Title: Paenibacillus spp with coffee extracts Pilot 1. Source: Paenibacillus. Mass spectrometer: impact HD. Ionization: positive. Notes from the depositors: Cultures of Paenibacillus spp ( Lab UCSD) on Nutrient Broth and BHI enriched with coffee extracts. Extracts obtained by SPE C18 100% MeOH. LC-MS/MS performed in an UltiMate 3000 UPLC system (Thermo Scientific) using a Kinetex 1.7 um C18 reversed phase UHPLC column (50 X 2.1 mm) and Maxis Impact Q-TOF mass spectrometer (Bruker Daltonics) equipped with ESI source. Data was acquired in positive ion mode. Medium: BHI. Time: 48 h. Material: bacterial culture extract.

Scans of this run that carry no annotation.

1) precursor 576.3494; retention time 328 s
70.027[9] 86.062[6] 110.039[42] 116.039[23] 120.050[6] 138.037[8] 178.109[16] 179.113[4] 183.126[77] 184.130[8]
206.109[8] 211.123[84] 212.126[8] 223.136[100] 224.140[13] 229.137[7] 251.132[72] 252.137[12] 266.111[4] 303.180[6]
324.216[4] 326.195[31] 327.196[12] 433.283[5] 461.281[7] 462.287[5] 574.341[5] 576.348[9]

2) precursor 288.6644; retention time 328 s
70.025[12] 86.061[7] 95.025[4] 110.039[100] 111.042[10] 116.039[18] 178.110[35] 206.106[7] 223.136[47] 224.138[8]
251.133[20]

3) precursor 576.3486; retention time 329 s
86.059[7] 110.039[46] 116.039[23] 138.038[10] 178.109[27] 179.114[5] 183.125[66] 184.127[20] 206.106[9] 211.124[63]
212.126[17] 223.136[100] 224.139[15] 229.135[13] 251.134[80] 252.136[19] 266.111[4] 324.221[4] 326.193[25] 327.207[6]
461.277[7] 462.278[5] 576.349[12]

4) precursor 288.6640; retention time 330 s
70.025[14] 86.060[4] 110.039[100] 111.042[5] 116.039[18] 138.038[8] 178.109[42] 179.116[4] 206.112[4] 223.136[41]
251.133[24]

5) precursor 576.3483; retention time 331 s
70.025[4] 84.044[5] 86.061[6] 110.038[56] 116.039[19] 138.039[6] 178.111[36] 183.126[57] 184.127[15] 206.105[8]
211.124[65] 212.127[11] 223.136[100] 224.138[23] 229.137[6] 234.104[7] 251.133[56] 252.138[8] 326.194[25] 327.200[6]
348.188[4] 461.280[12] 462.279[4] 576.354[7]

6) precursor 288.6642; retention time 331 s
70.026[18] 86.060[8] 95.027[4] 110.039[100] 111.041[7] 116.039[46] 138.038[8] 178.110[57] 179.115[7] 206.107[7]
223.135[67] 224.137[7] 251.132[25]

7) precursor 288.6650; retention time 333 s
70.025[12] 86.059[6] 110.039[100] 111.042[5] 116.039[28] 138.039[7] 178.109[38] 179.115[4] 206.109[6] 223.135[56]
224.141[5] 234.105[4] 251.132[26]

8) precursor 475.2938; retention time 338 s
104.958[5] 229.135[4] 251.030[100] 252.033[14] 307.096[82] 308.099[12] 317.194[8] 318.197[5] 363.162[61] 364.164[13]
419.226[6]

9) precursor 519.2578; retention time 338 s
86.059[2] 127.057[2] 307.098[3] 317.192[12] 318.195[3] 363.161[3] 517.364[3] 519.260[100]

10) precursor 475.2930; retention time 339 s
251.030[100] 252.032[17] 307.096[89] 308.100[21] 363.162[69] 364.165[18]

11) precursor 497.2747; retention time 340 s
110.040[9] 129.072[14] 136.048[5] 385.142[8] 441.210[35] 442.216[6] 497.274[100]

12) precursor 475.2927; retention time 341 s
251.030[100] 252.033[14] 307.096[73] 308.101[15] 363.162[63] 364.167[14]

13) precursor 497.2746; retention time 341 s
104.962[4] 110.039[5] 136.045[5] 278.135[5] 441.208[42] 442.216[11] 497.275[100]

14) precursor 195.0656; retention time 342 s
83.024[8] 98.026[5] 109.009[6] 110.039[18] 123.012[15] 138.037[100] 139.041[8] 154.047[9] 195.065[23]

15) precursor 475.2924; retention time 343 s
251.030[100] 252.032[15] 307.096[86] 308.097[15] 363.161[55] 364.164[14]

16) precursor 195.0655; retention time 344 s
83.023[7] 98.026[5] 109.008[5] 110.039[19] 123.012[20] 124.083[5] 138.038[100] 139.040[5] 195.066[24]

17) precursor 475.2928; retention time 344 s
104.959[4] 251.029[100] 252.033[13] 307.096[82] 308.099[17] 363.162[59] 364.166[15]

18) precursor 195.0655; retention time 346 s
70.024[5] 83.023[10] 98.026[5] 110.039[24] 111.022[4] 123.012[11] 138.038[100] 139.039[7] 154.046[7] 195.067[22]

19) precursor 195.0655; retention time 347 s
83.024[5] 98.026[9] 109.009[6] 110.038[26] 123.012[21] 124.084[5] 138.038[100] 154.048[5] 195.065[19]

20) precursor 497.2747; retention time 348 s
64.939[8] 143.089[6] 155.058[6] 294.303[7] 354.694[5] 385.148[5] 441.210[34] 442.209[15] 497.276[100]

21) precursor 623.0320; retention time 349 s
125.961[6] 245.919[4] 269.922[7] 274.918[5] 287.932[5] 289.929[9] 290.911[6] 291.927[5] 329.946[5] 331.941[18]
349.954[4] 351.950[10] 353.944[5] 373.955[5] 391.967[4] 393.962[29] 395.959[4] 413.969[20] 415.964[16] 455.981[25]
457.978[7] 475.988[29] 477.984[40] 478.983[4] 540.003[100] 541.006[10] 558.014[32] 623.032[76]

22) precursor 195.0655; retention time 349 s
70.025[6] 83.023[5] 98.026[8] 110.038[37] 123.011[19] 138.038[100] 139.041[4] 195.065[35]

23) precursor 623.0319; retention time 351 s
125.961[4] 247.914[4] 269.922[5] 289.929[8] 290.916[5] 291.926[6] 311.936[5] 329.947[5] 331.943[14] 333.940[5]
349.952[4] 351.950[9] 373.957[5] 393.963[31] 395.958[6] 413.969[19] 415.966[16] 455.982[25] 457.979[6] 475.989[25]
477.985[41] 478.983[4] 540.004[100] 541.006[10] 558.015[34] 623.032[74]

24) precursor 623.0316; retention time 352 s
125.962[6] 269.923[5] 274.917[5] 287.935[4] 289.930[9] 290.913[5] 291.924[5] 329.944[5] 331.943[15] 351.950[11]
352.937[4] 353.947[5] 373.955[7] 391.968[4] 393.963[23] 395.957[6] 413.971[16] 415.965[15] 455.983[23] 457.978[8]
475.990[23] 477.985[43] 540.003[100] 541.007[12] 558.014[31] 623.031[76]

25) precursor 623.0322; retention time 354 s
125.961[6] 269.922[7] 287.935[7] 289.929[10] 290.914[6] 291.925[5] 309.940[4] 311.935[4] 329.948[5] 331.943[15]
333.938[6] 351.950[10] 353.948[5] 373.956[4] 391.969[4] 393.963[28] 395.959[6] 413.969[17] 415.965[14] 455.982[22]
457.976[6] 475.988[25] 477.985[42] 478.982[5] 540.003[100] 541.006[10] 558.015[36] 623.031[70]

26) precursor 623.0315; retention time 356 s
125.962[5] 269.921[5] 274.917[5] 287.933[5] 289.930[9] 290.914[4] 291.926[5] 311.936[5] 329.943[5] 331.942[12]
351.950[10] 353.943[4] 393.962[22] 413.971[16] 415.965[13] 416.951[4] 455.981[22] 457.976[5] 475.990[26] 477.985[36]
540.003[100] 541.007[10] 558.015[30] 623.031[77]

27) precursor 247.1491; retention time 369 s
86.060[5] 107.027[16] 120.049[13] 124.056[100] 125.060[8] 148.059[38] 154.046[7] 165.090[7]

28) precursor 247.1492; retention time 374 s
83.023[7] 107.027[11] 120.049[7] 124.057[100] 148.058[24] 149.063[5] 154.048[7] 165.087[10]

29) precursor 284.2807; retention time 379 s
88.039[8] 97.029[6] 102.058[9] 104.959[5] 110.040[12] 116.073[6] 284.280[100]

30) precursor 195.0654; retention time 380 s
69.004[4] 83.025[8] 109.009[6] 110.039[44] 123.011[10] 124.082[5] 138.038[100] 154.046[6] 195.066[45]

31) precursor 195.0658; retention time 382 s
70.026[6] 83.025[17] 98.026[5] 109.009[6] 110.039[33] 111.043[6] 123.011[26] 138.038[100] 154.048[6] 195.065[40]

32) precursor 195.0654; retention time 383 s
83.023[11] 98.028[5] 110.039[36] 123.011[22] 124.081[7] 138.037[100] 154.047[10] 195.067[17]

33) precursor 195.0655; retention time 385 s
70.024[4] 83.023[8] 98.025[6] 110.039[45] 123.013[12] 138.037[100] 139.040[4] 154.048[4] 195.067[33]

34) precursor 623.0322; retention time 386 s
125.961[4] 269.920[7] 287.935[5] 289.931[10] 290.913[6] 311.933[4] 329.947[7] 331.942[16] 349.955[5] 351.952[10]
353.945[5] 393.963[27] 395.959[6] 413.970[17] 415.964[14] 455.982[22] 457.981[7] 475.990[24] 477.987[38] 478.984[4]
540.004[100] 541.009[13] 558.018[33] 623.032[63]

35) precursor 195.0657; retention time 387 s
70.026[4] 109.011[8] 110.039[35] 123.011[13] 138.038[100] 139.039[6] 154.050[6] 195.065[27]

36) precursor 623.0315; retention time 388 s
125.960[6] 269.922[6] 274.916[4] 287.934[5] 289.929[7] 290.914[6] 291.923[6] 331.941[16] 333.936[5] 351.951[10]
353.945[5] 393.962[27] 411.975[5] 413.969[16] 415.965[14] 455.983[23] 457.980[7] 475.990[27] 476.986[4] 477.986[41]
478.990[6] 540.004[100] 541.005[10] 558.016[39] 623.032[77]

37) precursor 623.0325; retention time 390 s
125.961[5] 245.920[4] 247.915[6] 269.921[7] 287.937[5] 289.931[8] 291.926[5] 329.948[5] 331.943[15] 351.949[10]
352.937[4] 353.947[8] 373.958[5] 393.963[28] 395.957[4] 413.968[15] 415.965[16] 455.982[23] 457.974[5] 475.990[24]
477.985[44] 540.004[100] 541.007[10] 558.014[36] 602.020[4] 623.032[70]

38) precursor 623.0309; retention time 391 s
125.962[5] 269.922[8] 274.917[5] 287.934[5] 289.928[8] 290.914[5] 291.924[6] 311.935[5] 329.948[6] 331.941[17]
333.938[5] 351.949[9] 353.949[5] 393.962[29] 413.970[17] 415.966[15] 455.983[26] 457.980[5] 475.987[22] 477.984[42]
478.983[5] 540.003[100] 541.009[11] 558.014[42] 559.018[4] 623.033[77]

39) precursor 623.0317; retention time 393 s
125.961[5] 269.922[5] 274.917[6] 287.931[5] 289.928[9] 290.912[6] 291.928[6] 329.946[5] 331.942[14] 349.954[5]
351.947[9] 352.935[5] 353.945[5] 373.957[4] 393.963[23] 395.957[5] 413.970[16] 415.965[15] 455.983[25] 457.978[9]
475.989[28] 477.985[35] 478.989[6] 540.003[100] 541.001[9] 558.016[31] 559.021[4] 623.031[69]

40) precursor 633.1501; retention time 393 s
184.870[3] 214.950[5] 244.108[4] 284.997[3] 299.046[4] 300.051[5] 301.048[5] 329.230[22] 330.235[4] 355.063[4]
356.058[6] 357.057[7] 630.464[3] 631.328[3] 631.438[3] 631.493[3] 633.150[100]

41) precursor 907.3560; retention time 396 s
515.191[1] 907.355[100]

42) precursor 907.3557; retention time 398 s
515.192[1] 907.355[100]

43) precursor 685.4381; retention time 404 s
129.074[1] 184.864[1] 186.971[1] 214.946[1] 228.962[1] 230.095[1] 237.091[1] 291.142[1] 413.275[1] 519.260[3]
520.272[2] 685.437[100]

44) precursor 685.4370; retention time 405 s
104.959[1] 128.922[1] 158.940[1] 214.947[1] 217.060[1] 228.965[2] 229.137[1] 413.255[1] 519.259[2] 520.258[1]
683.424[1] 685.437[100]

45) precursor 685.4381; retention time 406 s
184.863[1] 228.965[1] 230.094[1] 243.120[1] 266.878[1] 519.258[3] 683.436[1] 685.437[100]

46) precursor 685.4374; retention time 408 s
84.008[1] 186.972[1] 200.930[1] 214.948[1] 228.965[1] 229.133[1] 230.093[1] 243.113[1] 519.258[3] 520.264[1]
683.442[1] 685.438[100]

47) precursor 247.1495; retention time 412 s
107.028[10] 124.056[100] 125.059[6] 148.059[29] 165.089[4]

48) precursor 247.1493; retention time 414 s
83.024[5] 107.027[12] 124.057[100] 125.058[7] 148.060[24] 165.088[5]

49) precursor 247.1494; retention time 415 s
86.061[5] 107.029[11] 124.057[100] 125.059[6] 148.059[22] 165.087[9]

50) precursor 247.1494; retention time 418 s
107.026[11] 124.057[100] 125.058[5] 148.059[24] 165.088[12]

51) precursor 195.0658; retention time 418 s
83.027[6] 110.039[21] 123.011[15] 138.037[100] 154.047[5] 195.066[9]
